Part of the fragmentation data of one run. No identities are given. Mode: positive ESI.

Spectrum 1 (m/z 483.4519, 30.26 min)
465.556:100 / 427.310:45 / 466.567:27 / 422.719:6 / 381.299:5 / 297.345:4 / 351.348:4 / 419.247:4 / 408.743:3 / 195.230:3 / 123.090:3 / 265.303:3 / 439.457:3 / 428.507:3 / 333.410:3 / 191.170:3 / 453.667:3 / 410.475:3 / 435.669:2 / 309.305:2

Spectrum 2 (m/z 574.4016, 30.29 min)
556.617:100 / 515.458:37 / 555.668:27 / 557.549:25 / 473.469:21 / 514.713:21 / 474.483:21 / 461.511:17 / 519.129:14 / 489.409:13 / 518.422:13 / 363.416:11 / 539.556:11 / 475.488:10 / 529.622:10 / 526.554:10 / 513.895:9 / 487.544:9 / 516.671:8 / 538.552:7 / 545.457:7 / 501.427:7

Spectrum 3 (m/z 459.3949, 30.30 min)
403.417:100 / 442.521:88 / 291.332:39 / 440.657:17 / 424.507:12 / 337.407:9 / 415.697:7 / 122.973:7 / 397.870:6 / 374.385:5 / 335.354:5 / 342.722:5 / 237.150:5 / 309.676:4 / 331.401:4 / 275.314:4 / 311.372:4

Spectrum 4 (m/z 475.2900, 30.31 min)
418.378:100 / 419.339:81 / 417.437:16 / 419.985:6 / 457.517:3

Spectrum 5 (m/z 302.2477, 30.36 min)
275.212:100 / 260.320:88 / 218.273:77 / 217.252:51 / 244.217:49 / 211.243:44 / 150.143:43 / 107.119:31 / 289.687:29 / 213.003:27 / 226.249:26 / 288.184:25 / 267.105:23 / 126.923:21 / 261.262:21 / 228.260:21 / 206.224:20 / 285.230:20 / 165.191:19 / 295.355:16 / 191.222:14

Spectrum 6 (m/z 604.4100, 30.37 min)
586.698:100 / 491.579:75 / 492.592:74 / 587.647:44 / 585.856:35 / 229.051:33 / 363.103:26 / 341.265:25 / 499.595:25 / 546.635:24 / 517.548:23 / 595.537:19 / 544.663:17 / 541.693:16 / 572.812:15 / 543.822:15 / 449.651:15 / 504.444:14 / 545.617:13 / 568.430:13 / 559.703:12 / 464.669:12

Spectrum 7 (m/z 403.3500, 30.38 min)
385.337:100 / 384.334:15 / 95.086:11 / 367.326:10 / 176.115:8 / 149.059:8 / 96.089:5 / 175.112:4 / 217.121:4 / 109.101:4 / 111.116:4 / 123.117:3 / 383.335:3 / 317.278:3 / 235.134:3 / 191.105:3 / 208.214:3 / 157.100:3 / 357.343:3 / 137.132:3 / 159.117:3 / 364.138:2

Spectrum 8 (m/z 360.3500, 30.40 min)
305.272:100 / 191.247:19 / 307.151:17 / 263.169:11 / 319.294:10 / 305.996:6 / 318.661:3 / 151.071:3 / 113.107:3

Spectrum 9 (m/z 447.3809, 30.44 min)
402.488:100 / 431.253:76 / 391.410:52 / 430.437:35 / 428.671:35 / 369.364:23 / 307.336:14 / 207.226:14 / 343.277:12 / 405.659:11 / 403.428:11 / 377.368:11 / 415.494:10 / 278.953:10 / 392.296:8 / 253.254:8 / 309.328:8 / 227.268:8 / 384.399:8 / 137.123:7 / 303.359:7 / 295.353:7

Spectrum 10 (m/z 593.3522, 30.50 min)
575.654:100 / 585.004:34 / 533.563:33 / 508.360:31 / 491.471:27 / 574.719:26 / 535.385:26 / 561.671:14 / 576.615:14 / 263.221:10 / 537.523:10 / 557.776:9 / 519.581:8 / 509.576:8 / 471.722:8 / 477.499:7 / 547.657:6 / 441.256:6 / 536.429:6 / 532.607:6 / 549.487:5 / 530.720:5

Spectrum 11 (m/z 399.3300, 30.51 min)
299.329:100 / 382.415:71 / 193.200:68 / 255.271:53 / 321.336:46 / 343.373:44 / 269.337:36 / 167.157:21 / 199.183:18 / 241.275:18 / 227.226:15 / 251.315:15 / 175.210:13 / 281.173:12 / 233.246:11 / 127.146:10 / 213.250:10 / 295.324:10 / 259.243:10 / 211.239:10

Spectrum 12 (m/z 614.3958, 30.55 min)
473.408:100 / 142.121:67 / 596.668:38 / 502.542:38 / 597.651:25 / 358.291:13 / 595.693:13 / 475.553:12 / 357.171:11 / 359.168:9 / 415.355:8 / 529.519:7 / 460.525:7 / 554.659:6 / 569.560:6 / 551.587:6 / 558.482:5 / 579.728:5 / 556.671:4 / 518.598:4 / 538.597:4 / 355.237:4

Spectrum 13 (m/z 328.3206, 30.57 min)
300.326:100 / 328.324:71 / 310.310:50 / 298.310:25 / 97.101:12 / 282.315:10 / 156.174:9 / 111.117:7 / 212.237:7 / 142.123:4 / 267.268:3 / 280.300:3 / 125.132:2

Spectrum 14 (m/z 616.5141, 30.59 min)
504.564:100 / 462.540:44 / 586.685:40 / 601.699:33 / 432.523:23 / 544.641:17 / 503.607:17 / 598.734:12 / 599.684:8 / 477.581:7 / 571.676:7 / 530.725:7 / 505.470:6 / 557.599:6 / 461.902:5 / 476.735:4 / 502.758:4 / 422.460:4 / 488.517:3 / 602.736:3 / 558.647:3 / 393.439:3

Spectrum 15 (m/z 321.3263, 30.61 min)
303.380:100 / 176.193:21 / 175.216:18 / 135.179:9 / 151.141:9 / 123.117:8 / 304.354:6 / 243.221:6 / 136.157:5 / 165.209:5 / 233.270:5 / 83.102:4 / 209.209:4 / 167.215:4

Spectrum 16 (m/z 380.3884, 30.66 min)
322.358:100 / 123.027:97 / 86.081:82 / 325.245:55 / 125.020:53 / 255.161:47 / 298.917:39 / 297.347:35 / 370.867:34

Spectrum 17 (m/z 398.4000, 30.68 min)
381.304:100

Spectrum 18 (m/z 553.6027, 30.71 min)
535.544:100 / 536.601:30 / 497.420:25 / 498.395:11 / 545.268:11 / 493.685:10 / 508.667:10 / 271.195:8 / 490.600:8 / 517.616:7 / 455.438:7 / 479.374:6 / 469.130:6 / 521.755:6 / 511.589:6 / 465.543:6 / 441.739:5 / 525.643:5 / 494.699:5 / 324.805:5 / 481.545:5 / 477.727:5

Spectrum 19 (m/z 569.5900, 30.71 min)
285.298:100 / 286.301:43 / 284.295:37 / 399.281:8 / 197.093:6 / 109.101:6 / 301.762:6 / 173.016:6 / 152.999:6 / 402.184:6 / 402.739:5 / 278.141:5

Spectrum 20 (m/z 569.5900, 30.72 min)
551.686:100 / 287.044:79 / 513.422:57 / 524.651:48 / 552.742:41 / 506.708:31 / 511.611:29 / 551.060:26 / 525.673:16 / 537.675:13 / 514.529:13 / 533.717:12 / 560.636:11 / 534.746:11 / 506.071:11 / 484.505:11 / 509.504:10 / 287.780:9 / 449.686:9 / 425.651:8 / 523.661:7 / 496.779:7

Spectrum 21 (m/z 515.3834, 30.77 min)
497.595:100 / 459.378:50 / 402.484:32 / 498.555:27 / 469.668:9 / 455.532:8 / 457.524:7 / 483.657:6 / 471.532:5 / 480.517:5 / 321.333:5 / 327.343:5 / 393.676:4 / 484.589:4 / 478.778:4 / 452.760:4 / 451.874:4 / 386.808:3 / 419.384:3 / 377.705:3 / 475.134:3 / 427.678:3

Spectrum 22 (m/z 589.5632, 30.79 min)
306.339:100 / 571.560:83 / 502.581:33 / 477.537:24 / 531.620:19 / 557.555:16 / 529.616:13 / 572.548:13 / 533.554:11 / 532.861:8 / 553.690:6 / 561.404:6 / 543.893:6 / 544.755:6 / 558.484:5 / 489.588:5 / 554.525:5 / 458.526:4 / 562.626:4 / 467.416:4 / 517.599:4 / 515.487:4

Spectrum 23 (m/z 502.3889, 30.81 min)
457.504:100 / 484.588:64 / 445.421:58 / 485.510:55 / 483.569:46 / 446.438:33 / 292.207:32 / 331.261:19 / 444.447:12 / 466.453:9 / 459.510:9 / 456.557:9 / 443.467:8 / 467.466:7 / 429.477:7 / 458.554:6 / 381.461:6 / 470.366:5 / 417.511:5 / 465.840:4 / 474.659:4 / 473.462:4

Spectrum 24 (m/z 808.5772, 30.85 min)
227.280:100 / 199.155:63 / 791.671:43 / 749.694:10 / 199.850:6 / 459.466:5 / 487.437:5 / 503.536:2

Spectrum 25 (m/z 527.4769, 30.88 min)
509.526:100 / 518.960:48 / 471.251:34 / 510.483:30 / 467.548:23 / 469.541:20 / 341.353:20 / 482.527:17 / 464.243:15 / 184.912:12 / 481.563:10 / 425.499:9 / 519.622:9 / 271.296:9 / 365.335:9 / 299.319:7 / 508.544:6 / 231.137:6 / 497.479:5 / 495.119:4 / 397.325:4 / 393.024:4

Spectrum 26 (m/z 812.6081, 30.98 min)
795.812:100 / 725.783:60 / 208.140:57 / 794.842:53 / 605.764:50 / 627.791:44 / 359.426:40 / 714.807:34 / 271.335:29 / 727.754:19 / 753.906:17 / 700.708:15 / 752.902:14 / 403.412:13 / 671.750:13 / 184.182:11 / 447.546:10 / 754.814:10 / 776.793:9 / 287.308:8 / 724.842:7 / 419.356:7

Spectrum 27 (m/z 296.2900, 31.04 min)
97.098:100 / 125.168:50 / 198.239:46 / 184.222:38 / 213.273:27 / 142.157:10 / 124.154:9 / 137.164:4 / 268.320:4 / 196.168:4 / 222.231:4 / 112.087:4 / 180.203:3

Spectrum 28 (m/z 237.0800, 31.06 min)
195.126:100 / 219.208:10 / 177.063:2 / 220.071:2

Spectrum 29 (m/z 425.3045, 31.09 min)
327.358:100 / 369.429:74 / 283.350:41 / 339.354:27 / 138.180:12 / 185.239:9 / 327.974:8 / 257.208:7 / 351.378:5 / 370.336:3 / 215.228:3 / 171.164:3 / 378.665:3 / 295.342:2

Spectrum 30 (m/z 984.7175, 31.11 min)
309.279:100 / 213.148:57 / 199.133:16 / 225.148:12 / 109.101:3 / 353.304:2 / 135.117:2 / 181.122:2 / 99.044:2 / 215.164:2 / 103.039:2

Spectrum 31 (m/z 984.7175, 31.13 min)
309.372:100 / 935.925:20 / 213.155:15 / 353.428:9 / 441.480:8 / 920.916:8 / 335.402:5 / 225.090:5 / 935.144:4 / 966.907:4 / 967.889:3 / 310.378:3 / 833.734:3 / 899.801:3

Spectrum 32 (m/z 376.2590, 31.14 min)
357.657:100 / 359.331:90 / 320.660:32 / 137.058:26 / 316.287:26 / 341.312:25 / 151.186:19 / 340.324:18 / 303.361:17 / 209.140:15 / 360.186:13 / 113.128:13 / 125.031:12 / 182.235:11 / 205.206:11 / 121.092:11 / 263.847:11 / 344.651:10 / 347.814:10 / 335.106:10 / 312.668:9 / 98.952:9

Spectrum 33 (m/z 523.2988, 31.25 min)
401.366:100 / 325.318:43 / 117.117:14 / 221.231:11 / 193.162:9 / 309.303:9 / 505.500:8 / 297.296:3 / 445.397:3 / 463.514:2

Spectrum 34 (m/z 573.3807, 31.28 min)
555.595:100 / 461.529:90 / 554.599:31 / 515.683:29 / 517.517:24 / 202.201:23 / 419.482:21 / 556.498:18 / 203.178:18 / 516.572:16 / 513.513:15 / 527.758:11 / 510.575:11 / 528.864:10 / 488.425:9 / 474.721:8 / 529.627:8 / 501.693:8 / 541.711:8 / 558.718:8 / 537.577:7 / 384.896:7

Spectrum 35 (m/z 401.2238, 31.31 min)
345.363:100 / 193.199:9 / 384.405:7 / 371.653:6 / 289.313:4 / 247.287:2 / 177.225:2

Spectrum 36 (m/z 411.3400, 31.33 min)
355.423:100 / 155.127:16 / 354.364:11 / 287.346:10 / 356.316:8 / 156.143:6 / 353.419:5 / 99.009:4 / 217.136:3 / 350.689:3 / 285.272:2 / 243.289:2 / 295.360:2

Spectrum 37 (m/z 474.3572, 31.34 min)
457.467:100 / 418.393:73 / 456.807:12 / 417.492:6 / 362.302:5 / 331.251:4

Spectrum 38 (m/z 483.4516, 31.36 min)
475.035:100 / 465.525:81 / 427.304:67 / 451.504:39 / 140.162:25 / 438.476:23 / 213.228:21 / 464.547:21 / 437.497:15 / 423.425:12 / 425.404:12 / 255.300:10 / 357.344:5 / 407.493:5 / 436.520:4 / 409.452:4 / 455.502:4 / 297.337:4 / 428.284:4 / 335.354:4 / 448.513:4 / 352.675:3

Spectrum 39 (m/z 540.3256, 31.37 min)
522.705:100 / 523.499:87 / 439.509:70 / 477.558:56 / 521.773:36 / 495.654:31 / 507.112:26 / 480.520:26 / 459.516:24 / 484.142:23 / 319.233:19 / 505.478:13 / 327.328:12 / 466.564:11 / 476.733:11 / 220.232:10 / 494.745:9 / 508.491:9 / 455.459:9 / 465.663:8 / 283.191:7 / 458.553:7

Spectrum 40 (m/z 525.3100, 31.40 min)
403.388:100 / 402.439:64 / 326.381:35 / 327.367:28 / 507.590:18 / 117.125:16 / 325.390:12 / 118.099:11 / 194.188:9 / 310.339:8 / 506.662:7 / 193.215:6 / 221.226:6 / 469.498:5 / 311.321:5 / 195.125:4 / 508.473:4 / 465.538:4 / 404.240:4 / 298.290:3 / 447.456:3 / 479.662:3

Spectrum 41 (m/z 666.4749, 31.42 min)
210.209:100 / 138.125:14 / 210.905:10 / 648.731:9 / 610.623:3 / 608.768:3 / 647.713:3 / 609.695:2 / 649.698:2 / 603.706:2

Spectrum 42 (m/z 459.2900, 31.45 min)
403.235:100 / 403.196:79 / 347.140:54 / 441.255:51 / 402.227:38 / 385.191:17 / 291.078:11 / 346.165:7 / 149.060:4 / 109.101:3 / 188.206:3 / 319.069:3 / 281.007:3 / 106.913:2 / 123.117:2 / 267.230:2 / 138.927:2 / 132.114:2 / 398.189:2

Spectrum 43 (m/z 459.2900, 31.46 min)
403.386:100 / 402.434:96 / 401.454:15 / 441.481:12 / 404.129:9

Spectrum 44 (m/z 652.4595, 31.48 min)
195.223:100 / 596.542:81 / 634.704:55 / 635.604:39 / 547.500:34 / 565.622:28 / 633.812:22 / 594.718:16 / 567.584:14 / 595.651:10 / 540.422:9 / 539.634:9 / 589.764:9 / 139.093:9 / 617.703:9 / 578.580:9 / 608.597:8 / 571.695:7 / 591.766:7 / 592.795:7 / 605.963:6 / 607.676:6

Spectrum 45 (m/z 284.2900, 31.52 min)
266.243:100 / 248.304:15 / 200.142:9 / 211.245:8 / 109.090:7 / 186.231:7 / 193.767:6 / 171.936:5 / 139.018:4 / 102.122:4 / 241.270:3 / 242.217:3 / 69.073:3 / 156.119:2 / 116.049:2

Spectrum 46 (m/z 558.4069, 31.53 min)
540.599:100 / 497.467:90 / 515.472:75 / 541.550:52 / 459.516:34 / 457.512:31 / 458.504:31 / 502.512:27 / 539.649:24 / 501.501:18 / 498.473:14 / 495.510:11 / 513.591:10 / 522.573:10 / 523.626:9 / 292.245:8 / 549.664:6 / 473.527:6 / 526.695:5 / 296.290:5 / 521.637:4 / 456.672:4

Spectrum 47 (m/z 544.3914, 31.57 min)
457.537:100 / 488.548:31 / 526.655:23 / 525.720:19 / 527.589:13 / 487.886:9 / 481.715:8 / 499.522:7 / 509.657:7 / 442.676:5 / 417.354:5 / 424.693:5 / 423.667:5 / 484.534:5 / 497.680:5 / 485.488:4 / 535.098:4 / 512.650:4 / 469.670:4 / 501.656:4 / 498.661:4 / 413.263:3

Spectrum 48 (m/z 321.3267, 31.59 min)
303.368:100 / 123.166:16 / 109.135:11 / 151.180:9 / 139.138:9 / 135.098:8 / 137.137:7 / 207.219:6 / 195.242:6 / 149.115:5 / 205.156:5 / 167.218:5 / 293.349:4 / 261.174:3 / 248.305:3 / 85.054:2

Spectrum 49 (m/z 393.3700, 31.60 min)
281.326:100 / 375.459:98 / 376.403:97 / 337.273:14 / 109.113:9 / 123.129:5 / 365.388:5 / 282.220:4 / 191.194:4 / 127.068:4 / 361.431:4 / 137.093:4 / 179.201:3 / 149.165:3 / 377.232:3 / 263.252:3 / 239.111:2

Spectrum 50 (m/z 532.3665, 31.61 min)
514.683:100 / 513.686:60 / 457.453:50 / 515.581:45 / 487.687:44 / 476.540:20 / 447.521:19 / 458.516:16 / 420.494:14 / 489.675:12 / 471.555:12 / 497.667:11 / 473.669:8 / 469.166:8 / 495.682:8 / 500.665:7 / 448.535:7 / 469.777:7 / 488.702:7 / 496.732:6 / 431.652:6 / 504.785:6

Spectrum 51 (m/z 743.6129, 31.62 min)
632.493:100 / 477.364:91 / 589.490:46 / 322.235:40 / 184.073:36 / 743.612:33 / 476.358:30 / 631.486:28 / 156.138:13 / 478.367:9 / 590.493:9 / 323.238:8 / 588.483:7 / 545.422:5 / 546.428:5 / 348.250:5 / 503.377:4 / 100.076:4 / 716.599:3 / 434.361:3 / 98.096:3 / 502.373:2

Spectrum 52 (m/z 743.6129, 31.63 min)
632.740:100 / 477.585:59 / 631.754:52 / 589.728:31 / 476.581:25 / 322.399:13 / 588.733:7 / 590.770:5 / 545.620:5 / 478.536:4 / 633.631:4 / 726.853:4 / 630.786:3 / 546.614:3 / 503.605:2 / 184.158:2 / 603.767:2

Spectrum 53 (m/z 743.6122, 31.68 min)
631.687:100 / 476.574:42 / 630.726:39 / 588.716:16 / 544.656:12 / 477.562:10 / 632.458:9 / 589.708:8 / 545.639:7 / 322.384:6 / 657.811:3 / 656.803:3 / 502.589:3

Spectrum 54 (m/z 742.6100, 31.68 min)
476.358:100 / 322.235:86 / 630.481:58 / 544.420:51 / 742.606:37 / 140.107:25 / 588.483:23 / 98.096:22 / 390.297:22 / 501.366:19 / 388.282:19 / 184.073:15 / 402.298:12 / 346.234:11 / 527.417:11 / 460.363:10 / 286.310:8 / 320.219:7 / 543.412:7 / 348.250:7 / 477.365:7 / 156.138:6

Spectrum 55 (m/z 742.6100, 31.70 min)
630.638:100 / 544.599:27 / 476.515:11 / 656.762:8 / 477.527:7 / 588.652:5 / 501.525:5 / 589.685:5 / 631.440:4 / 557.611:3 / 724.684:3 / 543.595:3 / 572.776:3 / 526.588:3 / 638.705:2 / 527.595:2 / 322.345:2

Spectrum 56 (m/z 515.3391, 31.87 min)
497.553:100 / 459.373:88 / 498.452:19 / 457.464:16 / 441.288:15 / 483.462:11 / 470.703:10 / 455.503:10 / 469.569:9 / 456.528:7 / 389.419:6 / 321.306:6 / 393.482:5 / 430.444:5 / 478.716:5 / 452.515:5 / 347.322:4 / 403.449:4 / 473.512:4 / 361.435:4 / 233.205:4 / 353.418:3

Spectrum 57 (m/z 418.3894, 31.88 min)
131.162:100 / 113.085:39 / 362.358:38 / 401.422:11 / 361.413:7 / 125.112:5 / 109.140:4 / 149.132:3 / 120.998:2 / 358.445:2 / 363.152:2 / 197.224:2 / 135.147:2

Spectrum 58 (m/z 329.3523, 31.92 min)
299.313:100 / 203.143:42 / 209.095:30 / 189.127:21 / 98.984:17 / 298.309:12 / 135.081:11 / 156.173:9 / 217.158:8 / 195.036:8 / 311.314:7 / 281.304:7 / 212.239:7 / 161.095:7 / 105.071:6 / 133.099:5 / 97.100:5 / 93.111:5 / 97.096:4

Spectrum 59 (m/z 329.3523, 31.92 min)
203.255:100 / 189.226:80 / 268.331:72 / 253.189:66 / 134.990:46 / 183.231:43 / 175.165:39 / 149.182:22 / 252.267:18 / 248.236:14 / 237.239:13 / 206.011:13 / 266.170:12 / 205.202:11 / 193.836:11 / 201.243:11 / 235.289:10 / 175.826:10

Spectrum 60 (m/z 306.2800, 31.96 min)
246.306:100 / 250.278:65 / 208.236:46 / 192.782:40 / 175.229:34 / 165.216:26 / 263.191:26 / 151.182:23 / 180.783:19 / 177.920:18 / 278.320:18 / 135.054:18 / 220.275:16 / 149.855:13 / 257.716:13 / 121.142:12 / 163.195:11 / 246.968:11

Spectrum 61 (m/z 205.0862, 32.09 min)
149.116:100 / 135.181:80 / 163.174:32 / 187.175:32 / 121.148:20 / 177.231:14 / 149.841:9 / 147.122:8 / 163.980:4 / 173.194:3 / 185.150:3 / 145.131:3 / 159.150:2 / 133.168:2 / 137.162:2 / 136.061:2

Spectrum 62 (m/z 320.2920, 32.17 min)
250.274:100 / 283.800:94 / 194.229:63 / 137.183:51 / 122.105:44 / 161.186:44 / 203.240:37 / 162.190:30 / 284.700:24 / 225.179:23 / 274.705:21 / 293.017:20 / 244.281:20

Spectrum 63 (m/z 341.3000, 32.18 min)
123.140:100 / 286.041:71 / 299.305:15 / 103.033:12 / 257.231:8 / 311.681:7

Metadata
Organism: Homo sapiens
Mass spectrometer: LTQ Orbitrap Velos
Preparation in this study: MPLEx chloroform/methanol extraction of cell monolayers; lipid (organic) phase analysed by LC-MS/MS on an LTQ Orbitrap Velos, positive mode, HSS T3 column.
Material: primary human airway epithelial cells
Method: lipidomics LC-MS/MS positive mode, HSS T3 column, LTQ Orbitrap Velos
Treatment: mock infection
Time: 48 h
Dataset: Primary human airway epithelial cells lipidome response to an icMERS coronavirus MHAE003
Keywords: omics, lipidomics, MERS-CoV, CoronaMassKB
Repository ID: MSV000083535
